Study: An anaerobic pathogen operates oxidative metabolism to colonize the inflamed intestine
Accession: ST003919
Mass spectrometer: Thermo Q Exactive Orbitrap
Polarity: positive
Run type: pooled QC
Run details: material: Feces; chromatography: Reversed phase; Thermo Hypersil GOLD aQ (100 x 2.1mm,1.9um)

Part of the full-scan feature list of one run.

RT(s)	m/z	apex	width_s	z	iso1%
2	141.9587	1.3e6	1	-	-
4	141.9587	1.3e6	1	-	-
4	134.0812	8.4e5	1	-	-
4	90.5262	7.7e5	1	-	-
5	141.9587	1.3e6	1	-	-
5	141.9587	1.3e6	1	-	-
6	118.0862	2.9e6	1	-	-
6	113.9636	1.2e6	9	-	-
6	141.9587	1.3e6	1	-	-
6	134.0812	8.1e5	3	-	-
6	90.5262	7.2e5	2	-	-
7	141.9587	1.3e6	3	1	4
8	90.5262	7.5e5	2	-	-
9	90.5262	7.4e5	0	-	-
9	134.0812	8.2e5	3	-	-
10	90.5262	7.7e5	2	-	-
11	90.5262	7.3e5	5	-	-
12	134.0812	8.3e5	4	-	-
13	118.0862	3.3e6	10	-	-
14	141.9587	1.3e6	3	-	-
15	134.0812	8.0e5	3	-	-
16	90.5262	6.7e5	1	-	-
17	118.0862	3.0e6	1	-	-
17	141.9587	1.2e6	1	1	4
17	90.5262	7.4e5	1	-	-
19	141.9587	1.3e6	3	-	-
19	106.0863	9.4e5	4	-	-
21	118.0862	3.1e6	4	-	-
21	141.9587	1.2e6	4	-	-
21	106.0863	9.6e5	4	-	-
21	134.0812	8.2e5	8	-	-
21	90.5262	7.2e5	4	-	-
21	113.9638	1.1e6	1	-	-
24	106.0863	9.3e5	1	-	-
25	141.9587	1.2e6	2	-	-
25	118.0862	3.1e6	3	-	-
26	90.5262	7.2e5	5	-	-
26	118.0862	3.1e6	4	-	-
26	106.0863	9.7e5	4	-	-
27	141.9587	1.2e6	2	-	-
27	134.0812	8.5e5	4	-	-
28	90.5262	7.5e5	1	-	-
29	141.9587	1.3e6	2	-	-
29	106.0863	1.0e6	18	-	-
29	90.5262	7.5e5	2	-	-
30	134.0812	7.4e5	1	-	-
30	118.0861	3.0e6	1	-	-
30	113.9637	1.1e6	1	-	-
31	141.9587	1.2e6	1	1	4
31	90.5262	7.5e5	2	-	-
32	134.0812	8.4e5	6	-	-
32	118.0862	3.1e6	2	-	-
33	141.9587	1.2e6	2	-	-
34	118.0862	3.1e6	4	-	-
34	90.5262	7.5e5	3	-	-
36	90.5262	7.1e5	1	-	-
36	141.9587	1.2e6	1	-	-
36	134.0812	7.8e5	1	-	-
37	141.9587	1.2e6	1	-	-
37	113.9636	1.1e6	9	-	-
38	141.9587	1.2e6	1	-	-
39	90.5262	7.2e5	3	-	-
40	141.9587	1.3e6	3	-	-
41	134.0812	7.8e5	3	-	-
41	90.5262	7.3e5	1	-	-
43	141.9587	1.2e6	1	-	-
43	90.5262	6.6e5	1	-	-
43	118.0861	3.0e6	9	-	-
44	90.5262	6.9e5	1	-	-
44	141.9587	1.2e6	2	-	-
44	90.5262	6.8e5	1	-	-
45	134.0811	8.3e5	2	-	-
46	90.5262	6.8e5	1	-	-
46	141.9587	1.2e6	2	-	-
46	134.0812	8.4e5	1	-	-
47	118.0861	2.8e6	2	-	-
47	146.1652	3.3e6	1	-	-
48	141.9587	1.1e6	2	1	3
48	106.0864	7.7e5	2	-	-
50	112.1120	1.4e6	2	-	-
51	180.7800	9.3e5	6	-	-
51	91.5427	9.1e5	1	-	-
51	79.0182	1.9e6	1	-	-
51	84.9601	3.3e6	1	-	-
52	168.0255	2.3e6	5	-	-
52	129.5943	2.2e6	6	-	-
52	73.5862	9.3e5	5	-	-
52	270.6662	8.0e5	5	2	26
52	126.9988	7.1e5	5	-	-
52	171.1003	1.1e6	6	-	-
52	202.6289	1.1e6	6	2	17
52	129.1386	4.0e6	4	-	-
52	138.1076	2.6e6	6	-	-
52	160.1809	8.2e5	4	-	-
52	145.0095	8.1e5	4	-	-
52	71.0291	5.0e6	1	-	-
52	147.1686	4.0e6	5	1	5
52	112.1120	2.2e6	4	-	-
52	308.2179	1.0e6	5	-	-
53	173.6262	1.3e6	5	-	-
53	202.1915	9.5e5	6	-	-
53	206.6189	1.7e6	6	-	-
53	127.0027	8.6e5	4	-	-
53	73.0277	6.5e5	1	-	-
53	98.5122	2.0e6	8	-	-
53	341.1504	6.6e5	4	-	-
53	142.5896	2.6e6	5	-	-
53	195.6211	1.6e6	6	-	-
53	100.9671	1.3e6	5	-	-
53	275.2078	1.1e6	7	-	-
54	146.0299	3.0e6	5	-	-
54	141.9587	2.4e6	6	-	-
54	299.9637	2.3e6	4	-	-
54	139.5273	1.8e6	5	-	-
54	258.9371	1.5e6	4	-	-
54	228.6138	1.4e6	6	2	37
54	199.6110	1.3e6	6	-	-
54	192.9763	1.2e6	5	-	-
54	166.6185	8.8e5	4	-	-
54	201.9743	7.2e5	2	-	-
54	218.9837	2.3e6	5	-	-
54	280.9931	2.0e6	4	-	-
54	182.9624	1.8e6	4	-	-
54	240.9675	1.6e6	5	-	-
54	353.9469	1.5e6	4	1	29
54	423.9547	1.3e6	4	1	46
54	214.9176	1.3e6	5	-	-
54	88.0235	1.2e6	5	-	-
54	259.2129	1.2e6	5	-	-
54	89.1077	1.1e6	4	-	-
54	263.9331	1.1e6	4	-	-
54	337.9691	9.9e5	4	-	-
54	186.6340	9.4e5	6	-	-
54	147.5161	8.7e5	1	-	-
54	72.0090	8.4e5	4	-	-
54	312.9203	7.7e5	5	-	-
54	398.9057	7.5e5	4	-	-
54	255.9444	7.5e5	5	-	-
54	259.9746	6.6e5	4	-	-
54	102.0340	4.5e6	3	-	-
54	198.9401	3.0e6	5	-	-
54	152.1107	2.7e6	6	-	-
54	200.9731	2.5e6	5	-	-
54	72.0808	1.5e6	6	-	-
54	98.0138	1.2e6	5	-	-
54	283.0261	1.1e6	4	1	32
54	301.1506	1.0e6	4	-	-
54	73.0279	8.6e5	3	-	-
54	202.9706	7.8e5	4	-	-
54	140.5261	7.5e5	4	-	-
54	145.9545	6.9e5	5	-	-
54	257.9392	6.7e5	4	-	-
54	113.0095	6.6e5	5	-	-
54	136.0082	6.6e5	4	-	-
54	89.5453	1.4e6	4	-	-
54	304.9595	1.0e6	3	-	-
54	276.9477	8.8e5	4	-	-
54	88.9530	8.5e5	4	-	-
54	265.9302	8.4e5	4	-	-
55	184.9857	3.7e6	5	1	12
55	257.9771	3.2e6	5	-	-
55	116.9619	3.1e6	5	-	-
55	84.0380	3.0e6	5	-	-
55	102.9704	2.9e6	5	-	-
55	91.0279	2.6e6	4	-	-
55	156.5927	1.8e6	6	-	-
55	75.0324	1.3e6	3	-	-
55	89.0087	1.2e6	3	-	-
55	162.9675	1.2e6	5	-	-
55	309.9744	1.1e6	5	-	-
55	126.9896	1.0e6	4	-	-
55	187.6292	9.6e5	6	-	-
55	185.0235	8.8e5	4	-	-
55	141.0509	8.5e5	3	-	-
55	178.1082	7.6e5	6	-	-
55	369.9244	6.9e5	4	-	-
55	143.9969	5.0e6	3	-	-
55	94.5457	4.9e6	5	-	-
55	267.0129	4.8e6	5	1	23
55	243.0004	4.5e6	5	-	-
55	101.0253	3.8e6	5	-	-
55	216.9507	3.2e6	5	-	-
55	149.9529	3.0e6	6	-	-
55	86.9931	2.9e6	5	-	-
55	124.0412	2.4e6	4	-	-
55	151.9498	2.1e6	5	-	-
55	100.5101	1.9e6	5	-	-
55	71.5295	1.7e6	4	-	-
55	97.9915	1.5e6	3	-	-
55	118.0348	1.4e6	5	-	-
55	124.0869	1.4e6	6	-	-
55	143.9591	1.4e6	5	-	-
55	117.9595	1.2e6	5	-	-
55	80.0347	9.8e5	4	-	-
55	234.9614	8.7e5	1	-	-
55	258.1449	7.5e5	3	-	-
55	204.5851	7.5e5	3	-	-
55	306.9568	7.2e5	3	-	-
55	282.0057	7.1e5	5	-	-
55	219.9846	6.8e5	4	-	-
